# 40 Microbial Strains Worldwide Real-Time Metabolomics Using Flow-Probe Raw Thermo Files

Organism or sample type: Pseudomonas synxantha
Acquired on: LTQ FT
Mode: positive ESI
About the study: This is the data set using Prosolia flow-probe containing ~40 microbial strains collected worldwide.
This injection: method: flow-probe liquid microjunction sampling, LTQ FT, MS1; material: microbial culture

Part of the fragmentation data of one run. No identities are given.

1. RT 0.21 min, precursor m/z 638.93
mass_to_charge = np.array([432.23, 433.15, 496.96, 529.33, 529.92, 530.53, 565.37, 572.89, 573.47, 573.99, 574.51, 580.88, 581.91, 582.74, 583.44, 589.93, 616.23, 620.38, 620.98, 621.56, 629.50, 630.37])
relInt = np.array([62, 98, 83, 181, 131, 97, 104, 302, 258, 175, 62, 139, 1000, 897, 112, 195, 60, 148, 107, 130, 723, 125])

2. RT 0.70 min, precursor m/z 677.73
mass_to_charge = np.array([331.29, 335.30, 359.31, 360.30, 377.26, 378.26, 395.24, 396.22, 659.33, 660.33])
relInt = np.array([26, 31, 114, 26, 1000, 231, 358, 73, 721, 218])

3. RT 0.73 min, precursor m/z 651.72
mass_to_charge = np.array([263.17, 331.31, 333.24, 335.34, 351.26, 352.26, 359.27, 369.21, 370.35, 377.28, 378.25, 395.28, 396.25, 615.41, 620.42, 632.92, 633.42, 634.38, 635.37, 636.14, 641.55])
relInt = np.array([23, 20, 60, 36, 541, 99, 106, 189, 26, 968, 215, 372, 81, 27, 24, 267, 1000, 292, 104, 55, 68])

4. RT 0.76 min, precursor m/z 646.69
mass_to_charge = np.array([440.34, 441.02, 496.08, 504.84, 505.52, 537.37, 573.35, 580.88, 581.44, 582.11, 589.92, 590.62, 628.42, 629.13, 631.39, 637.43, 638.03])
relInt = np.array([116, 29, 34, 62, 27, 33, 30, 112, 83, 60, 1000, 446, 35, 30, 24, 234, 49])

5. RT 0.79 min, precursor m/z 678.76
mass_to_charge = np.array([359.32, 360.30, 377.28, 378.27, 379.28, 395.24, 396.27, 397.28, 659.33, 660.40, 661.44])
relInt = np.array([72, 27, 855, 243, 50, 325, 87, 23, 1000, 301, 53])

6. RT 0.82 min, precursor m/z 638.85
mass_to_charge = np.array([433.19, 497.76, 529.32, 529.91, 530.52, 537.36, 564.44, 565.40, 572.90, 573.45, 574.12, 580.88, 581.79, 582.71, 583.46, 589.91, 593.44, 620.39, 621.26, 628.50, 629.49, 630.36])
relInt = np.array([101, 76, 145, 117, 92, 74, 66, 91, 295, 216, 272, 195, 823, 1000, 149, 291, 75, 147, 217, 77, 612, 99])

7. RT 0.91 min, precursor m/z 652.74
mass_to_charge = np.array([333.25, 351.28, 352.26, 359.26, 369.24, 370.30, 377.27, 378.27, 379.27, 395.25, 396.28, 633.36, 634.35, 635.46])
relInt = np.array([26, 295, 78, 42, 106, 29, 523, 155, 25, 192, 55, 1000, 283, 61])

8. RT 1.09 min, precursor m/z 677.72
mass_to_charge = np.array([331.29, 335.33, 359.30, 360.37, 377.26, 378.27, 395.25, 396.27, 659.30, 660.25])
relInt = np.array([27, 33, 113, 22, 1000, 188, 370, 61, 713, 243])

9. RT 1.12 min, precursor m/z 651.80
mass_to_charge = np.array([263.17, 333.27, 351.26, 352.28, 359.27, 369.26, 370.26, 377.29, 378.25, 395.27, 396.28, 615.41, 633.32, 634.31, 635.34])
relInt = np.array([20, 49, 464, 92, 81, 171, 29, 818, 172, 300, 62, 23, 1000, 312, 30])

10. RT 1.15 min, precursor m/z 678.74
mass_to_charge = np.array([335.30, 359.24, 360.24, 377.25, 378.25, 379.25, 395.22, 396.25, 397.28, 659.35, 660.33, 661.40])
relInt = np.array([25, 84, 27, 990, 276, 47, 348, 85, 22, 1000, 350, 65])

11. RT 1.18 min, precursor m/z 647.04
mass_to_charge = np.array([440.26, 440.96, 496.10, 504.83, 505.40, 537.31, 538.05, 573.36, 580.89, 581.45, 582.20, 589.86, 590.46, 591.13, 623.31, 628.39, 629.22, 631.39, 632.28, 637.46, 638.11])
relInt = np.array([131, 52, 38, 66, 24, 30, 28, 38, 108, 69, 72, 1000, 553, 133, 20, 43, 31, 27, 28, 348, 99])

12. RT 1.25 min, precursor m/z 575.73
mass_to_charge = np.array([177.05, 219.09, 237.13, 238.11, 247.12, 251.24, 265.16, 266.17, 293.13, 303.14, 321.22, 483.46, 501.41, 502.41, 517.84, 519.25, 522.23, 545.30, 557.45, 565.27, 566.03, 567.14])
relInt = np.array([58, 178, 903, 71, 232, 66, 1000, 95, 143, 70, 373, 43, 389, 84, 64, 135, 53, 51, 105, 159, 276, 85])

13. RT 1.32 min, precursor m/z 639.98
mass_to_charge = np.array([433.26, 497.66, 529.41, 530.18, 565.29, 566.22, 572.85, 573.64, 574.59, 581.87, 582.43, 582.96, 583.53, 584.12, 589.92, 590.60, 595.47, 620.42, 621.63, 629.38, 630.15, 631.07])
relInt = np.array([198, 113, 195, 167, 91, 94, 233, 305, 166, 900, 532, 848, 278, 125, 370, 191, 85, 111, 159, 882, 1000, 184])

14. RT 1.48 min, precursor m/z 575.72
mass_to_charge = np.array([176.98, 219.12, 237.11, 238.19, 247.13, 251.12, 265.19, 266.18, 293.27, 303.28, 321.23, 322.26, 501.38, 502.51, 517.90, 519.50, 557.13, 558.42, 561.05, 565.30, 565.90, 566.56])
relInt = np.array([52, 186, 940, 84, 229, 68, 1000, 94, 167, 97, 456, 58, 374, 97, 69, 63, 91, 54, 49, 111, 182, 129])

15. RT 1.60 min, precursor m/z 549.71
mass_to_charge = np.array([177.03, 219.09, 221.13, 237.13, 238.20, 239.04, 240.12, 293.16, 475.33, 476.24, 493.26, 505.06, 518.36, 520.15, 530.07, 531.13, 532.04, 533.07, 534.54, 539.20, 539.81, 540.35])
relInt = np.array([30, 247, 45, 1000, 186, 401, 40, 169, 172, 54, 56, 34, 38, 36, 64, 99, 71, 57, 50, 75, 57, 46])

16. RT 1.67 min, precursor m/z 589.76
mass_to_charge = np.array([233.12, 237.23, 247.18, 251.13, 265.17, 266.27, 279.26, 321.24, 515.48, 523.35, 523.98, 537.30, 537.86, 546.31, 546.89, 570.21, 571.26, 572.22, 574.32, 575.15, 580.78, 581.48])
relInt = np.array([216, 123, 162, 247, 823, 113, 104, 312, 229, 282, 103, 1000, 374, 109, 107, 110, 316, 378, 148, 141, 732, 134])

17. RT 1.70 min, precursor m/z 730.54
mass_to_charge = np.array([475.18, 567.10, 588.24, 589.47, 648.14, 655.21, 669.23, 675.06, 684.34, 685.02, 685.54, 686.26, 698.91, 699.64, 707.68, 711.25, 712.33, 713.44, 714.27, 719.69, 720.50, 721.51])
relInt = np.array([83, 93, 186, 432, 87, 90, 88, 79, 112, 129, 110, 1000, 154, 81, 83, 726, 569, 223, 174, 147, 284, 96])

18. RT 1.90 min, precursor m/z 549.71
mass_to_charge = np.array([163.06, 176.97, 219.08, 220.10, 221.14, 237.12, 238.13, 239.00, 239.99, 293.17, 298.40, 475.43, 476.46, 493.19, 530.16, 531.23, 532.23, 534.74, 539.31, 539.86, 540.39, 540.95])
relInt = np.array([36, 30, 205, 29, 43, 1000, 124, 444, 39, 175, 66, 174, 40, 51, 68, 121, 87, 29, 80, 48, 40, 43])

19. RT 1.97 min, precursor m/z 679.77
mass_to_charge = np.array([359.29, 360.29, 377.27, 378.25, 379.27, 380.26, 395.30, 396.28, 397.25, 660.34, 661.30, 662.39])
relInt = np.array([36, 42, 401, 542, 146, 22, 146, 192, 59, 1000, 308, 52])

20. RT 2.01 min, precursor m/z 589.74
mass_to_charge = np.array([233.11, 237.12, 247.14, 251.14, 265.17, 266.30, 279.24, 321.22, 515.39, 523.58, 537.33, 537.85, 546.27, 570.34, 571.24, 572.19, 574.17, 575.04, 579.29, 579.84, 580.76, 581.38])
relInt = np.array([244, 193, 265, 354, 1000, 129, 108, 466, 306, 441, 899, 372, 188, 141, 377, 494, 144, 110, 108, 120, 842, 210])

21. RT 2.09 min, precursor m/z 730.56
mass_to_charge = np.array([475.32, 588.17, 589.44, 671.33, 684.41, 685.19, 686.19, 686.76, 687.42, 699.17, 702.59, 706.49, 707.75, 708.34, 711.26, 712.26, 713.36, 714.39, 715.52, 718.38, 719.89, 720.51])
relInt = np.array([51, 100, 1000, 69, 66, 45, 453, 66, 81, 61, 40, 73, 45, 49, 263, 322, 154, 96, 69, 62, 76, 70])

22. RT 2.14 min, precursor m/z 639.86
mass_to_charge = np.array([347.16, 433.27, 497.72, 529.40, 530.17, 572.90, 573.46, 574.17, 581.85, 582.43, 582.96, 583.53, 589.92, 590.64, 594.47, 595.45, 620.39, 621.28, 629.45, 629.97, 630.47, 631.11])
relInt = np.array([152, 169, 121, 188, 164, 244, 179, 271, 1000, 518, 787, 302, 398, 175, 158, 188, 125, 250, 948, 507, 446, 114])

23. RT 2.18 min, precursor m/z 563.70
mass_to_charge = np.array([221.14, 233.15, 239.00, 251.14, 280.06, 281.22, 306.09, 307.21, 421.35, 476.70, 477.53, 489.36, 533.42, 540.49, 544.28, 545.28, 546.33, 549.17, 553.47, 554.32, 554.87, 555.58])
relInt = np.array([56, 239, 297, 365, 175, 137, 231, 106, 69, 449, 438, 79, 69, 55, 109, 1000, 349, 68, 147, 625, 248, 131])

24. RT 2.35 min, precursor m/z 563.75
mass_to_charge = np.array([233.14, 239.01, 251.13, 280.10, 281.30, 282.34, 306.13, 307.32, 476.79, 477.37, 477.93, 489.46, 490.31, 541.07, 544.27, 545.25, 546.30, 549.17, 553.25, 554.31, 554.87, 555.54])
relInt = np.array([385, 490, 497, 172, 189, 95, 220, 134, 532, 347, 337, 102, 86, 101, 133, 1000, 436, 123, 153, 822, 344, 154])

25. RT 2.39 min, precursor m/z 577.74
mass_to_charge = np.array([219.07, 220.16, 237.13, 238.15, 239.05, 247.14, 248.21, 265.17, 266.17, 294.19, 321.25, 322.23, 502.40, 503.40, 520.36, 558.42, 559.12, 560.11, 563.17, 567.39, 568.23, 569.18])
relInt = np.array([75, 78, 413, 299, 219, 266, 100, 1000, 479, 79, 491, 311, 327, 222, 107, 95, 146, 156, 128, 164, 102, 86])

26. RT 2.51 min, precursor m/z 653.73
mass_to_charge = np.array([351.34, 352.30, 353.28, 360.31, 369.24, 370.27, 377.31, 378.30, 379.32, 395.29, 396.30, 397.28, 634.34, 635.33, 636.39])
relInt = np.array([155, 170, 27, 24, 52, 61, 210, 326, 76, 78, 120, 29, 1000, 174, 25])

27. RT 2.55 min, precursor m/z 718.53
mass_to_charge = np.array([549.56, 574.94, 575.51, 576.47, 577.45, 698.55, 699.50, 700.40, 701.36, 702.50])
relInt = np.array([26, 22, 916, 1000, 938, 47, 50, 37, 33, 23])

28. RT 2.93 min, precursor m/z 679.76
mass_to_charge = np.array([359.29, 360.27, 377.29, 378.25, 379.25, 380.29, 395.25, 396.24, 397.25, 660.32, 661.37, 662.42])
relInt = np.array([35, 46, 410, 505, 174, 30, 155, 185, 61, 1000, 247, 49])

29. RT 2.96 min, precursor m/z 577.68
mass_to_charge = np.array([219.18, 237.10, 238.13, 239.02, 247.14, 248.25, 265.15, 266.17, 294.15, 303.15, 321.23, 322.24, 502.46, 503.43, 520.33, 558.41, 559.21, 560.36, 563.40, 567.31, 568.55, 569.42])
relInt = np.array([111, 399, 387, 237, 308, 152, 1000, 552, 91, 107, 532, 344, 347, 216, 117, 131, 203, 90, 94, 115, 123, 86])

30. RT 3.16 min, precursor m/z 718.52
mass_to_charge = np.array([575.45, 576.45, 577.44, 672.13, 698.37, 699.36, 700.42, 701.40, 703.14])
relInt = np.array([530, 965, 1000, 21, 38, 70, 58, 39, 30])

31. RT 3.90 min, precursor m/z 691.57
mass_to_charge = np.array([359.38, 377.28, 395.30, 549.44, 550.43, 630.18, 671.86, 672.48, 673.34, 674.44])
relInt = np.array([28, 207, 83, 1000, 333, 25, 26, 27, 154, 40])

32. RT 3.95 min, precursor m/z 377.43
mass_to_charge = np.array([114.85, 115.83, 243.02, 245.26, 263.17, 280.20, 290.20, 293.24, 306.27, 315.32, 331.24, 332.26, 333.11, 335.25, 336.29, 349.07, 350.26, 358.09, 359.23, 360.23, 367.16, 367.94])
relInt = np.array([547, 106, 23, 58, 133, 65, 25, 25, 47, 29, 26, 352, 33, 178, 55, 29, 125, 41, 1000, 302, 28, 47])

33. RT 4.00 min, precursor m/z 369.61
mass_to_charge = np.array([114.87, 157.02, 157.94, 306.14, 341.07, 350.27, 351.23, 352.24, 359.49])
relInt = np.array([102, 25, 27, 56, 23, 30, 1000, 276, 27])

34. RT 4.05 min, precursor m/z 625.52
mass_to_charge = np.array([309.33, 333.20, 351.25, 352.34, 369.21, 370.37, 564.32, 567.59, 575.08, 580.12, 589.40, 595.13, 596.13, 606.01, 606.52, 607.34, 608.33, 609.28, 610.04, 615.27, 616.16])
relInt = np.array([24, 98, 1000, 120, 358, 35, 21, 39, 28, 21, 35, 25, 22, 77, 186, 975, 122, 25, 36, 77, 42])

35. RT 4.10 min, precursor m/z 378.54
mass_to_charge = np.array([114.88, 115.87, 243.12, 245.14, 263.14, 264.20, 280.19, 290.22, 293.23, 306.29, 315.31, 332.27, 333.27, 335.26, 336.33, 350.26, 351.32, 359.22, 360.25, 361.20, 368.46, 369.52])
relInt = np.array([626, 112, 23, 68, 148, 33, 68, 28, 21, 46, 22, 312, 87, 202, 51, 126, 38, 1000, 296, 115, 34, 30])

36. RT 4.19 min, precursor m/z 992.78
mass_to_charge = np.array([780.51, 831.35, 861.43, 862.49, 863.55, 864.68, 879.43, 880.58, 931.53, 947.43, 948.45, 956.54, 957.70, 962.35, 967.40, 969.85, 972.56, 973.44, 974.50, 975.53, 976.63, 977.63])
relInt = np.array([30, 25, 89, 51, 79, 21, 257, 90, 68, 36, 39, 46, 24, 47, 28, 34, 68, 77, 1000, 356, 44, 21])

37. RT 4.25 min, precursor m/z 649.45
mass_to_charge = np.array([349.35, 377.25, 395.22, 582.64, 583.89, 584.62, 586.09, 591.30, 591.97, 592.87, 593.63, 619.35, 626.35, 630.25, 631.34, 632.39, 634.40, 635.20, 638.93, 639.50, 640.25, 641.20])
relInt = np.array([145, 415, 161, 164, 140, 155, 174, 977, 402, 1000, 440, 118, 122, 207, 743, 214, 422, 455, 457, 172, 329, 138])

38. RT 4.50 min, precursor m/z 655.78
mass_to_charge = np.array([449.31, 532.31, 546.28, 546.87, 547.37, 574.79, 575.69, 580.79, 581.34, 582.17, 589.82, 590.41, 591.04, 598.82, 599.42, 599.98, 636.44, 637.37, 638.29, 639.35, 645.43, 646.38])
relInt = np.array([138, 161, 477, 179, 145, 137, 139, 203, 152, 213, 977, 390, 499, 568, 220, 250, 1000, 447, 387, 135, 408, 327])

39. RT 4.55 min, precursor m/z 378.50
mass_to_charge = np.array([114.88, 115.87, 245.22, 263.12, 264.20, 280.25, 290.20, 293.21, 306.35, 315.21, 332.25, 333.33, 335.23, 336.30, 337.29, 350.23, 351.18, 359.23, 360.25, 361.21, 368.17, 369.48])
relInt = np.array([631, 128, 65, 135, 36, 67, 26, 34, 44, 33, 342, 97, 172, 56, 29, 132, 48, 1000, 322, 149, 26, 37])

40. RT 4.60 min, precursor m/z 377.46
mass_to_charge = np.array([114.86, 115.84, 245.08, 263.15, 280.17, 290.24, 293.28, 306.23, 331.24, 332.26, 333.30, 335.30, 336.41, 350.20, 358.06, 359.21, 360.19, 367.40, 368.17])
relInt = np.array([560, 86, 69, 141, 67, 21, 25, 38, 23, 332, 22, 202, 38, 128, 32, 1000, 237, 45, 24])

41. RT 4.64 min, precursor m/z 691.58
mass_to_charge = np.array([359.26, 377.26, 378.28, 395.23, 396.28, 510.15, 528.17, 549.43, 550.42, 630.18, 672.26, 673.36, 674.49, 675.72])
relInt = np.array([54, 408, 68, 168, 25, 27, 27, 1000, 436, 27, 51, 251, 105, 24])

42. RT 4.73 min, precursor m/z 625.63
mass_to_charge = np.array([333.34, 351.25, 352.25, 369.22, 370.34, 568.02, 579.12, 580.24, 581.57, 582.54, 589.39, 595.16, 596.23, 606.32, 607.30, 608.34, 609.33, 610.54, 615.16, 615.82, 616.70])
relInt = np.array([93, 940, 124, 358, 44, 38, 24, 20, 24, 21, 31, 30, 29, 290, 1000, 101, 35, 35, 65, 53, 40])

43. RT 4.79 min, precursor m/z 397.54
mass_to_charge = np.array([157.96, 333.26, 334.30, 335.29, 351.26, 369.11, 378.23, 379.23, 380.26, 387.50])
relInt = np.array([47, 60, 373, 21, 24, 31, 1000, 357, 45, 27])

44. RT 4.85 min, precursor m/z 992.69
mass_to_charge = np.array([780.56, 861.44, 862.48, 863.54, 864.66, 879.47, 880.48, 931.55, 944.43, 945.58, 948.58, 956.53, 957.61, 962.46, 963.55, 967.34, 972.44, 973.40, 974.51, 975.52, 976.58])
relInt = np.array([24, 88, 59, 66, 21, 248, 103, 60, 21, 22, 27, 47, 24, 36, 23, 26, 59, 56, 1000, 371, 22])

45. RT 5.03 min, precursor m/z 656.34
mass_to_charge = np.array([546.30, 547.17, 575.69, 580.87, 581.67, 582.39, 589.38, 589.88, 590.66, 591.61, 598.90, 599.80, 633.40, 636.47, 637.39, 638.25, 639.41, 641.27, 642.32, 645.79, 646.40, 647.17])
relInt = np.array([535, 320, 164, 182, 257, 175, 135, 1000, 891, 390, 705, 468, 161, 498, 345, 351, 233, 175, 442, 225, 607, 194])

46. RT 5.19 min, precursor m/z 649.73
mass_to_charge = np.array([377.24, 435.23, 577.23, 582.80, 583.65, 584.42, 585.24, 586.19, 589.99, 591.38, 591.92, 592.87, 593.63, 626.25, 630.26, 631.29, 632.34, 634.39, 635.28, 639.34, 640.31, 641.27])
relInt = np.array([167, 83, 81, 190, 147, 112, 154, 212, 107, 126, 478, 1000, 462, 92, 125, 378, 194, 366, 508, 369, 393, 157])

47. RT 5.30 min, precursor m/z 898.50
mass_to_charge = np.array([563.44, 564.55, 830.40, 840.92, 841.53, 842.60, 851.14, 851.98, 853.38, 855.67, 858.64, 860.79, 868.72, 870.13, 873.82, 878.49, 879.56, 880.64, 881.65, 882.54, 883.46, 886.52])
relInt = np.array([466, 201, 142, 102, 90, 381, 71, 100, 88, 75, 104, 94, 109, 118, 125, 305, 1000, 496, 282, 80, 88, 75])

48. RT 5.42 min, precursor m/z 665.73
mass_to_charge = np.array([311.37, 333.31, 351.25, 352.25, 369.23, 411.29, 600.18, 601.09, 602.19, 608.26, 621.43, 636.37, 637.31, 642.24, 646.39, 647.37, 648.39, 649.48, 650.31, 651.23, 655.38, 656.36])
relInt = np.array([117, 126, 992, 155, 368, 192, 111, 136, 244, 126, 114, 155, 122, 119, 334, 1000, 323, 160, 301, 646, 132, 198])

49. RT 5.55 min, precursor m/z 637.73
mass_to_charge = np.array([299.13, 317.14, 345.17, 432.23, 487.76, 515.38, 529.38, 536.26, 537.48, 563.85, 565.30, 572.84, 573.49, 580.89, 581.81, 582.44, 593.42, 615.32, 619.36, 620.40, 621.14, 628.34])
relInt = np.array([55, 52, 141, 56, 81, 79, 202, 53, 69, 82, 56, 532, 107, 315, 1000, 130, 154, 69, 127, 250, 65, 86])

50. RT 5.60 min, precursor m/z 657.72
mass_to_charge = np.array([546.82, 547.37, 548.15, 576.10, 590.34, 590.91, 591.68, 593.29, 594.24, 599.34, 599.86, 600.46, 627.32, 638.19, 639.52, 640.46, 642.35, 643.00, 643.50, 646.84, 647.43, 648.40])
relInt = np.array([158, 403, 209, 159, 493, 1000, 455, 249, 277, 255, 384, 189, 160, 255, 414, 212, 945, 530, 197, 385, 622, 583])

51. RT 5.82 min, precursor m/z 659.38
mass_to_charge = np.array([377.38, 549.06, 585.21, 586.23, 592.39, 592.94, 593.80, 594.38, 594.89, 595.40, 596.10, 601.46, 636.32, 639.90, 640.61, 641.51, 642.83, 643.55, 644.32, 645.19, 648.86, 649.58])
relInt = np.array([369, 115, 126, 186, 167, 145, 260, 301, 207, 286, 152, 126, 130, 176, 327, 457, 1000, 355, 633, 447, 592, 466])

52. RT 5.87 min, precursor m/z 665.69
mass_to_charge = np.array([333.24, 351.24, 352.32, 369.25, 411.31, 593.27, 601.18, 602.18, 608.25, 629.33, 635.28, 636.27, 637.28, 642.33, 646.44, 647.40, 648.40, 649.32, 650.24, 651.24, 655.23, 656.29])
relInt = np.array([128, 968, 173, 382, 151, 122, 154, 291, 118, 123, 113, 180, 133, 172, 296, 1000, 437, 137, 332, 770, 122, 129])

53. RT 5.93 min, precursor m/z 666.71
mass_to_charge = np.array([311.25, 351.21, 352.25, 369.24, 411.28, 594.23, 601.33, 602.27, 603.14, 629.33, 631.29, 636.34, 637.25, 643.20, 647.30, 648.30, 649.35, 650.42, 651.35, 652.21, 656.15, 657.16])
relInt = np.array([146, 919, 234, 316, 150, 114, 111, 302, 407, 106, 123, 148, 239, 141, 1000, 598, 464, 277, 846, 705, 148, 238])

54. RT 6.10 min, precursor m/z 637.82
mass_to_charge = np.array([317.17, 345.21, 487.82, 515.40, 529.37, 529.92, 536.17, 537.44, 563.88, 565.32, 572.86, 573.45, 580.85, 581.82, 582.44, 593.42, 615.48, 619.37, 620.38, 621.01, 628.38, 629.25])
relInt = np.array([51, 132, 74, 84, 211, 63, 58, 63, 92, 63, 554, 123, 284, 1000, 206, 143, 77, 126, 247, 98, 96, 64])

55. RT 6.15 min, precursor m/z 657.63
mass_to_charge = np.array([546.76, 547.40, 548.15, 575.58, 581.98, 582.77, 590.37, 590.90, 591.45, 592.16, 594.24, 599.30, 599.94, 600.82, 638.18, 639.24, 640.31, 642.36, 643.13, 646.86, 647.48, 648.32])
relInt = np.array([393, 347, 181, 194, 182, 184, 927, 741, 365, 338, 208, 419, 409, 288, 274, 432, 276, 1000, 667, 635, 494, 411])

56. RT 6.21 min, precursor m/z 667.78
mass_to_charge = np.array([283.27, 311.26, 349.36, 351.27, 352.26, 602.32, 603.17, 604.10, 631.31, 637.23, 638.25, 643.27, 648.46, 649.45, 650.40, 651.37, 652.24, 652.98, 653.49, 657.40, 657.97, 658.54])
relInt = np.array([242, 451, 113, 229, 243, 360, 515, 315, 184, 256, 134, 131, 652, 591, 267, 903, 1000, 254, 199, 396, 188, 180])

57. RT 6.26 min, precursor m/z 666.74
mass_to_charge = np.array([311.35, 351.27, 352.27, 369.22, 411.29, 554.23, 601.22, 602.23, 603.17, 631.28, 636.32, 637.21, 642.33, 643.30, 647.32, 648.29, 649.37, 650.38, 651.28, 652.14, 656.30, 657.25])
relInt = np.array([174, 877, 250, 331, 164, 111, 120, 350, 425, 159, 180, 280, 116, 131, 1000, 674, 564, 296, 872, 943, 219, 269])

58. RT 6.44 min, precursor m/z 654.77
mass_to_charge = np.array([351.28, 352.27, 378.28, 379.28, 397.28, 532.27, 546.33, 574.88, 580.71, 588.92, 589.81, 590.52, 597.80, 598.83, 609.34, 635.30, 636.30, 637.42, 638.49, 640.31, 644.32, 645.24])
relInt = np.array([114, 117, 164, 226, 92, 154, 302, 91, 254, 114, 718, 106, 116, 379, 152, 1000, 490, 348, 150, 90, 140, 113])

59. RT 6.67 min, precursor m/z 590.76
mass_to_charge = np.array([233.30, 237.09, 247.13, 251.17, 265.17, 266.20, 306.13, 309.28, 321.21, 515.40, 523.41, 537.33, 537.92, 538.57, 546.31, 546.92, 571.31, 572.33, 573.33, 575.12, 580.65, 581.38])
relInt = np.array([121, 113, 122, 219, 579, 108, 168, 131, 277, 186, 169, 706, 371, 125, 120, 112, 417, 356, 383, 148, 1000, 897])

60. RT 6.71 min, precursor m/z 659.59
mass_to_charge = np.array([377.28, 453.27, 508.66, 586.27, 587.17, 592.32, 593.76, 594.42, 595.23, 596.14, 601.31, 603.03, 640.42, 641.33, 642.26, 642.93, 643.54, 644.34, 645.24, 648.90, 649.59, 650.46])
relInt = np.array([456, 160, 156, 289, 159, 257, 359, 463, 607, 287, 181, 164, 336, 635, 422, 1000, 449, 743, 775, 580, 644, 188])
